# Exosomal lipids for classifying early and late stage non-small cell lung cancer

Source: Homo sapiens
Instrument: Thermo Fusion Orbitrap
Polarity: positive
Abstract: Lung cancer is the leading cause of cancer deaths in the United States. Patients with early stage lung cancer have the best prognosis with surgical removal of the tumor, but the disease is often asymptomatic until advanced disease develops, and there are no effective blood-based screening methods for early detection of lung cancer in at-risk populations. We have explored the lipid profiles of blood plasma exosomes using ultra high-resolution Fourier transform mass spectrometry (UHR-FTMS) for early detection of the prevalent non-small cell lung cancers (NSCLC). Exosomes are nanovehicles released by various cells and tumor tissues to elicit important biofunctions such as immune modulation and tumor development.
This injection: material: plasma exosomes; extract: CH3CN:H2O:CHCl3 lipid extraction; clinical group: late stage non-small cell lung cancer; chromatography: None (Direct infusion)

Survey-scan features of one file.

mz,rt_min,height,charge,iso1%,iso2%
620.077,3.57,9.9e4,-,-,-
874.786,3.66,2.0e6,-,-,-
848.770,3.66,1.1e6,-,-,-
272.295,3.66,8.2e5,1,20,-
520.333,3.66,6.5e5,-,-,-
898.786,3.66,6.4e5,-,-,-
732.554,3.66,6.3e5,-,-,-
813.620,3.66,5.0e5,-,-,-
822.755,3.66,4.9e5,-,-,-
836.616,3.66,3.2e5,-,-,-
289.293,3.66,3.1e5,-,-,-
879.820,3.66,2.9e5,-,-,-
924.801,3.66,2.6e5,-,-,-
173.449,3.66,2.5e5,-,-,-
608.385,3.66,2.2e5,-,-,-
824.770,3.66,1.9e5,-,-,-
988.939,3.66,1.8e5,-,-,-
901.726,3.66,1.6e5,-,-,-
332.316,3.66,1.3e5,-,-,-
547.403,3.66,1.0e5,-,-,-
948.801,3.66,1.0e5,-,-,-
542.927,3.75,1.4e5,-,-,-
610.915,3.84,1.5e5,-,-,-
641.149,3.84,1.3e5,-,-,-
722.681,3.92,1.8e5,-,-,-
338.339,3.92,1.6e5,-,-,-
796.739,3.92,1.4e5,-,-,-
339.339,3.92,1.2e5,-,-,-
459.416,3.92,1.1e5,-,-,-
540.889,3.92,9.8e4,-,-,-
161.096,4.01,4.2e5,-,-,-
578.514,4.01,2.7e5,1,46,-
694.496,4.01,2.1e5,-,-,-
195.138,4.01,1.7e5,-,-,-
779.593,4.01,1.4e5,-,-,-
564.499,4.01,1.2e5,-,-,-
745.643,4.01,1.2e5,-,-,-
1214.276,4.01,1.2e5,-,-,-
338.342,4.10,4.3e7,1,0,3
219.174,4.10,1.4e7,1,16,1
339.345,4.10,9.8e6,1,11,-
360.324,4.10,6.4e6,1,22,2
193.122,4.10,5.1e6,1,11,-
221.154,4.10,3.4e6,1,14,-
675.676,4.10,3.3e6,1,48,11
195.102,4.10,3.2e6,1,9,-
279.232,4.10,3.0e6,1,16,-
235.169,4.10,2.2e6,1,14,-
336.326,4.10,2.1e6,1,22,-
288.290,4.10,2.0e6,-,-,-
310.310,4.10,1.9e6,1,22,-
355.368,4.10,1.7e6,1,22,-
282.279,4.10,1.3e6,1,18,-
284.295,4.10,1.3e6,1,18,-
432.280,4.10,1.3e6,1,15,-
697.658,4.10,1.1e6,1,46,-
529.462,4.10,1.0e6,1,33,-
256.263,4.10,9.9e5,1,13,-
476.307,4.10,9.9e5,1,23,-
209.117,4.10,9.8e5,-,-,-
321.315,4.10,8.7e5,1,22,-
249.185,4.10,8.6e5,1,13,-
411.431,4.10,8.3e5,1,27,-
366.373,4.10,8.2e5,1,18,-
354.337,4.10,7.6e5,1,21,-
764.574,4.10,7.0e5,-,-,-
255.159,4.10,6.6e5,-,-,-
179.107,4.10,6.5e5,-,-,-
277.216,4.10,5.8e5,-,-,-
340.357,4.10,5.6e5,-,-,-
316.321,4.10,5.6e5,-,-,-
986.926,4.10,5.3e5,1,75,-
283.190,4.10,5.0e5,-,-,-
235.206,4.10,4.7e5,-,-,-
251.201,4.10,4.5e5,-,-,-
750.559,4.10,4.3e5,-,-,-
1000.788,4.10,4.3e5,1,73,-
225.112,4.10,4.2e5,-,-,-
217.159,4.10,4.1e5,-,-,-
299.185,4.10,4.1e5,-,-,-
352.321,4.10,4.1e5,-,-,-
239.128,4.10,3.6e5,-,-,-
223.133,4.10,3.6e5,-,-,-
253.180,4.10,3.4e5,-,-,-
548.504,4.10,3.4e5,1,39,-
331.224,4.10,3.4e5,-,-,-
271.154,4.10,3.3e5,-,-,-
237.148,4.10,3.2e5,-,-,-
269.175,4.10,3.2e5,-,-,-
180.138,4.10,3.1e5,-,-,-
251.164,4.10,2.9e5,-,-,-
1008.908,4.10,2.9e5,1,78,-
376.298,4.10,2.9e5,-,-,-
312.326,4.10,2.9e5,-,-,-
241.143,4.10,2.9e5,-,-,-
304.285,4.10,2.8e5,-,-,-
267.159,4.10,2.8e5,-,-,-
333.204,4.10,2.7e5,-,-,-
736.543,4.10,2.6e5,1,50,-
792.605,4.10,2.5e5,-,-,-
